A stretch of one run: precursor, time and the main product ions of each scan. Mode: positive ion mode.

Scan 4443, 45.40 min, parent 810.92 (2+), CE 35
308.27 3
421.30 3
439.17 2
456.29 3
665.83 12
666.44 10
671.29 3
680.05 80
680.88 9
722.63 24
727.75 10
728.53 2
736.39 100
737.02 75
788.10 28
788.97 3
793.18 12
793.96 5
801.66 7
994.43 7
995.55 4
1065.46 12
1066.51 7
1164.52 30
1165.57 15
1166.63 4
1221.53 11
1222.55 9

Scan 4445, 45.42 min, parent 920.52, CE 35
303.29 12
335.29 14
433.47 17
487.34 16
508.33 14
525.46 15
527.40 54
543.32 15
545.42 47
561.32 100
579.27 12
659.61 19
670.30 46
705.52 16
722.40 12
723.18 30
747.63 13
758.59 13
803.49 15
857.77 13
861.75 43
867.22 39
875.62 14
884.27 26
885.00 13
897.15 13
901.75 40
902.41 23

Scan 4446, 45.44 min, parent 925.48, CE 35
363.22 18
405.27 16
535.23 20
547.29 49
619.38 15
631.31 34
645.35 17
661.39 14
671.38 17
675.40 18
681.39 44
685.34 13
697.34 20
711.34 20
740.37 54
753.47 29
763.54 16
781.40 21
795.43 17
809.40 15
823.47 100
824.41 57
841.48 38
863.44 16
865.49 34
879.46 21
907.46 97
908.42 27

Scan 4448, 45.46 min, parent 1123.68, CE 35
863.47 3
994.61 8
1037.59 4
1065.60 100
1066.74 3
1095.65 4
1105.66 24

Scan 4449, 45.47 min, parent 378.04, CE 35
309.97 100

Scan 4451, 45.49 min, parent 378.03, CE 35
309.96 100

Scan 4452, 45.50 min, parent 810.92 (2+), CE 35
308.24 3
538.40 2
666.10 14
680.05 54
680.94 5
722.65 14
727.71 6
736.59 100
737.48 7
787.88 11
788.52 10
793.20 8
794.04 3
801.69 4
994.46 4
1065.48 7
1066.52 4
1164.52 18
1165.57 10
1221.58 8
1222.59 4

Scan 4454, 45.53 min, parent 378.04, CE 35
309.97 100

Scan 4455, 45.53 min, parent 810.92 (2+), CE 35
308.26 2
666.10 15
680.06 53
680.89 4
722.66 17
727.72 5
736.59 100
737.45 7
787.90 9
788.62 8
792.81 4
793.56 7
801.64 4
994.47 5
1065.45 7
1066.51 3
1164.51 18
1165.55 11
1221.55 8
1222.57 4

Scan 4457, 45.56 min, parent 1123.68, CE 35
863.42 3
994.59 8
1037.67 4
1065.63 100
1066.61 3
1095.65 4
1105.67 25

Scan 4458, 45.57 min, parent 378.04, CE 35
309.96 100

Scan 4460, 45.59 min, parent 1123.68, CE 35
863.47 3
994.58 7
1037.66 4
1065.60 100
1066.69 3
1095.66 4
1105.69 24

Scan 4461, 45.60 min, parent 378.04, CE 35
309.97 100

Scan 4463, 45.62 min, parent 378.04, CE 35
309.94 100

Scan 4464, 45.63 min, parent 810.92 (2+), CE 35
308.15 2
666.10 13
679.87 34
680.50 23
722.61 15
727.71 5
736.58 100
737.48 7
788.11 17
793.40 10
994.41 4
995.44 2
1065.49 7
1066.53 4
1164.52 20
1165.57 11
1221.57 8
1222.66 5

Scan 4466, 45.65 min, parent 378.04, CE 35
309.99 100

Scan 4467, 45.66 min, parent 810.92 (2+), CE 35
308.22 3
538.34 2
665.85 9
666.52 7
679.81 28
680.51 26
722.62 14
727.77 5
736.58 100
737.44 6
788.10 18
792.82 3
793.61 6
801.68 2
994.48 4
1065.49 9
1066.47 4
1164.53 16
1165.58 10
1166.48 2
1221.57 8
1222.60 4

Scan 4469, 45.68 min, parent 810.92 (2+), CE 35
308.31 2
665.89 8
666.50 7
679.88 35
680.49 25
722.69 16
727.72 4
736.58 100
737.46 7
787.89 11
788.55 9
793.19 8
794.07 3
801.70 4
994.49 4
995.54 2
1065.45 9
1066.48 3
1164.50 15
1165.57 10
1221.51 8
1222.59 5

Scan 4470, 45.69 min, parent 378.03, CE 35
309.98 100

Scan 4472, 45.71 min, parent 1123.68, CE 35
863.43 3
994.60 7
1037.61 4
1065.61 100
1066.72 4
1095.69 4
1105.67 25

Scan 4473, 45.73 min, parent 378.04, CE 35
309.97 100

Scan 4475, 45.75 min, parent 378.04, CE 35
309.96 100

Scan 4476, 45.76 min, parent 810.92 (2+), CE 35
308.18 3
666.08 14
680.07 53
681.01 6
722.63 13
727.82 6
736.58 100
737.45 8
788.09 18
793.22 8
794.05 3
801.69 4
994.46 5
995.47 2
1065.47 7
1066.53 3
1164.53 18
1165.53 9
1166.67 2
1221.58 6
1222.58 4

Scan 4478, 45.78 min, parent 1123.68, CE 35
863.45 3
994.61 7
1037.60 4
1065.61 100
1066.62 3
1095.64 4
1105.65 26

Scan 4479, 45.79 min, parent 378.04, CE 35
309.97 100

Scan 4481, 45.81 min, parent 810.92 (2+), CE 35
308.22 2
665.86 9
666.51 6
679.87 34
680.50 23
722.41 7
723.02 7
727.68 5
736.58 100
737.45 4
788.14 18
792.87 4
793.63 7
801.70 3
994.48 4
1065.51 8
1066.51 3
1164.52 19
1165.55 10
1221.56 8
1222.63 4

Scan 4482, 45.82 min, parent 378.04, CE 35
309.94 100

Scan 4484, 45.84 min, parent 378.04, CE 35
309.95 100

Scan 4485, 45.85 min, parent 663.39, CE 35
203.17 2
213.18 4
241.33 3
267.18 5
325.28 2
377.37 3
387.38 4
389.38 3
405.41 29
407.35 4
415.30 3
421.45 2
423.29 4
433.34 24
441.33 7
451.18 100
469.17 2
543.54 3
617.24 3
627.48 2
645.27 31

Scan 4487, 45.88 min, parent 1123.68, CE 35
863.64 2
994.57 7
1037.63 4
1065.63 100
1066.61 3
1095.64 4
1105.64 25

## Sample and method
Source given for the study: Eucalyptus camaldulensis
Acquired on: LTQ-FT (Thermo Fisher Scientific)
Run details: organism: Eucalyptus camaldulensis; isolate: KDRI2022_SE32_EC0001; tissue: leaf
Data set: Eucalyptus camaldulensis leaf metabolite analysis
